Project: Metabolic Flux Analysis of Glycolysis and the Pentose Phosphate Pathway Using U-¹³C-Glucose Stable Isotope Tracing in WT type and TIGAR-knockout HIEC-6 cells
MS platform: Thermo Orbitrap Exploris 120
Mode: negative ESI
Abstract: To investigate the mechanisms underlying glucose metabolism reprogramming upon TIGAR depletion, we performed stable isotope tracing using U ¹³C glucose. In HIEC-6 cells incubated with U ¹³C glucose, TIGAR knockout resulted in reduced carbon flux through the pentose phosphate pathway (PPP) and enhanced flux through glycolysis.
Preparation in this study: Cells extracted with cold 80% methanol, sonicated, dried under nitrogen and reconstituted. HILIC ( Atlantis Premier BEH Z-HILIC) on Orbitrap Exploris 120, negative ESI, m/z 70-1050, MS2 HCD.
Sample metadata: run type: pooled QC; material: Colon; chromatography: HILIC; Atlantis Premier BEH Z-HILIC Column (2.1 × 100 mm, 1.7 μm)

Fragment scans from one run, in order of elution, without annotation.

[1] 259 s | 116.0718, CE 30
strong (>30%): 116.072
medium (5-30%): 115.921 116.026
weak (<5%): 116.035

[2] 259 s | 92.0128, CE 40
strong (>30%): 65.015 66.010
medium (5-30%): 51.942

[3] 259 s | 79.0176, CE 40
strong (>30%): 79.018
medium (5-30%): 68.295 69.151

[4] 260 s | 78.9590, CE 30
strong (>30%): 78.959
medium (5-30%): 54.329 60.127 61.497

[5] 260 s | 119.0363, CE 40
strong (>30%): 76.970
medium (5-30%): 60.975 66.010 74.025 75.028 92.013 93.021 94.981 101.006
weak (<5%): 59.014 117.001

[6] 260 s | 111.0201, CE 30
strong (>30%): 111.020
medium (5-30%): 57.699

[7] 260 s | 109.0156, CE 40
strong (>30%): 109.016
medium (5-30%): 66.010
weak (<5%): 51.165 63.997

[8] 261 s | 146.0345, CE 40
strong (>30%): 66.010 146.036
medium (5-30%): 57.972 67.028 92.013 118.016

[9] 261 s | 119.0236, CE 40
strong (>30%): 76.970
medium (5-30%): 60.975 66.010 74.025 75.028 92.013 94.981 101.006 117.001
weak (<5%): 59.014 93.021

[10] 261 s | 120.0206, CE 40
strong (>30%): 93.021
medium (5-30%): 66.010

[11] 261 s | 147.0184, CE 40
strong (>30%): 61.988 66.010 92.013 119.024
medium (5-30%): 64.007 87.905 111.976 147.020

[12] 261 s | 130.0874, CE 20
strong (>30%): 130.087
weak (<5%): 61.988 76.936

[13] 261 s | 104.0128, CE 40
strong (>30%): 104.013
weak (<5%): 57.542 98.142 98.583

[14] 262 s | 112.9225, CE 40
strong (>30%): 68.996 112.923
medium (5-30%): 85.029

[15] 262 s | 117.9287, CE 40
strong (>30%): 74.025
medium (5-30%): 72.009 117.929
weak (<5%): 90.010

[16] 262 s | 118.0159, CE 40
strong (>30%): 74.025
medium (5-30%): 72.009
weak (<5%): 118.016

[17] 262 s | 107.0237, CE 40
strong (>30%): 66.010 107.024

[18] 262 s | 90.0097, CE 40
strong (>30%): 90.010
medium (5-30%): 53.095

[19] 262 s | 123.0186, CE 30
strong (>30%): 72.059 78.577 79.958 94.030
medium (5-30%): 60.551 64.846

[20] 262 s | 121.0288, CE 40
strong (>30%): 78.967 121.029
medium (5-30%): 65.015 66.010 93.010 93.021 94.018 94.024 96.978 100.916 113.929

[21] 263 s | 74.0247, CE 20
strong (>30%): 74.025
weak (<5%): 63.078

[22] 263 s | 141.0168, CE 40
strong (>30%): 59.014 61.018
medium (5-30%): 60.017 61.989

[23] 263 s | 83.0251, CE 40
strong (>30%): 82.954 83.025
medium (5-30%): 83.013

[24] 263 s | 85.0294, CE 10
strong (>30%): 85.030
medium (5-30%): 57.993

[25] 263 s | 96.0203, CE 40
strong (>30%): 96.020

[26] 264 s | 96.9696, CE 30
strong (>30%): 59.014 78.959 96.970
medium (5-30%): 90.021

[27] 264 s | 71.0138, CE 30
strong (>30%): 71.014

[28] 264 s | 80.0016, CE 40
strong (>30%): 80.002
weak (<5%): 54.383 57.209

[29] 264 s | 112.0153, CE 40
strong (>30%): 112.015
medium (5-30%): 68.002

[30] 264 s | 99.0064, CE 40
strong (>30%): 59.014
weak (<5%): 60.978

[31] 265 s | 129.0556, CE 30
strong (>30%): 62.098 80.168 129.056

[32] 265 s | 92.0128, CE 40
strong (>30%): 65.015 66.010

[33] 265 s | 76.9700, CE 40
strong (>30%): 76.970

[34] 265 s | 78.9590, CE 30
strong (>30%): 78.959
medium (5-30%): 50.779 61.792

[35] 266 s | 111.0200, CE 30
strong (>30%): 111.020
medium (5-30%): 111.030

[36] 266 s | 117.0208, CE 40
strong (>30%): 99.926
medium (5-30%): 117.021
weak (<5%): 59.014

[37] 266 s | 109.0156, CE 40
strong (>30%): 109.016
medium (5-30%): 66.010

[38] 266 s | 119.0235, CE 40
strong (>30%): 76.970
medium (5-30%): 60.975 66.010 94.981 101.006
weak (<5%): 75.028 92.013 93.021 101.924 117.001

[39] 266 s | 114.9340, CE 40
strong (>30%): 114.934
medium (5-30%): 84.939 97.932 99.926
weak (<5%): 86.954

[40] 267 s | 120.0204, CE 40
strong (>30%): 93.021
medium (5-30%): 61.988 66.010 77.970

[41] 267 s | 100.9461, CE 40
strong (>30%): 100.946
medium (5-30%): 59.014 73.030
weak (<5%): 59.968 62.069 72.070

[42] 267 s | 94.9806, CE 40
strong (>30%): 76.970 94.981

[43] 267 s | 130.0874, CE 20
strong (>30%): 130.087
weak (<5%): 61.988

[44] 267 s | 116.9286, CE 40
strong (>30%): 74.025
medium (5-30%): 72.009 100.926
weak (<5%): 90.010

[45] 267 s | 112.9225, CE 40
strong (>30%): 68.996 112.922
medium (5-30%): 80.048 85.030 89.897

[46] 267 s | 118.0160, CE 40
strong (>30%): 74.025
medium (5-30%): 100.926 118.016
weak (<5%): 72.009 90.010

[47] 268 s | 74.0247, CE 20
strong (>30%): 74.025

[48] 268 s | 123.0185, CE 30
strong (>30%): 79.957 94.030
medium (5-30%): 64.316 115.194

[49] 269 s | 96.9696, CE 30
strong (>30%): 78.959 96.970

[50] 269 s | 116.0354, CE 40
strong (>30%): 99.926
weak (<5%): 98.025

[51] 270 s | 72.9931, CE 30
strong (>30%): 73.030
medium (5-30%): 72.993

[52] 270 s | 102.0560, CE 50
strong (>30%): 101.934
medium (5-30%): 100.926 101.925 102.056 102.077

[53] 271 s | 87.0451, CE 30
strong (>30%): 59.613 62.812 87.045

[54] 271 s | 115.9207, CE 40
strong (>30%): 115.921
medium (5-30%): 99.926

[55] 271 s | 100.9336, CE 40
strong (>30%): 100.934
medium (5-30%): 84.046
weak (<5%): 73.030 83.931

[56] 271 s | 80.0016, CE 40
strong (>30%): 80.002
weak (<5%): 79.957

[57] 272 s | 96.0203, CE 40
strong (>30%): 96.021
weak (<5%): 61.157 62.159 69.009 69.496

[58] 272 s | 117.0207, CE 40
strong (>30%): 99.926
medium (5-30%): 117.021

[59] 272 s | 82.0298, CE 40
strong (>30%): 82.029
medium (5-30%): 52.019

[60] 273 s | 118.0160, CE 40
strong (>30%): 74.025
medium (5-30%): 72.009 100.926
weak (<5%): 118.016

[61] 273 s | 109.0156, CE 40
strong (>30%): 67.030 109.016
medium (5-30%): 66.010 82.030
weak (<5%): 64.937

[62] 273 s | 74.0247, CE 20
strong (>30%): 74.025

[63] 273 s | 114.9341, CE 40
strong (>30%): 114.934
medium (5-30%): 84.939 97.931 99.926
weak (<5%): 76.048 80.887 86.954
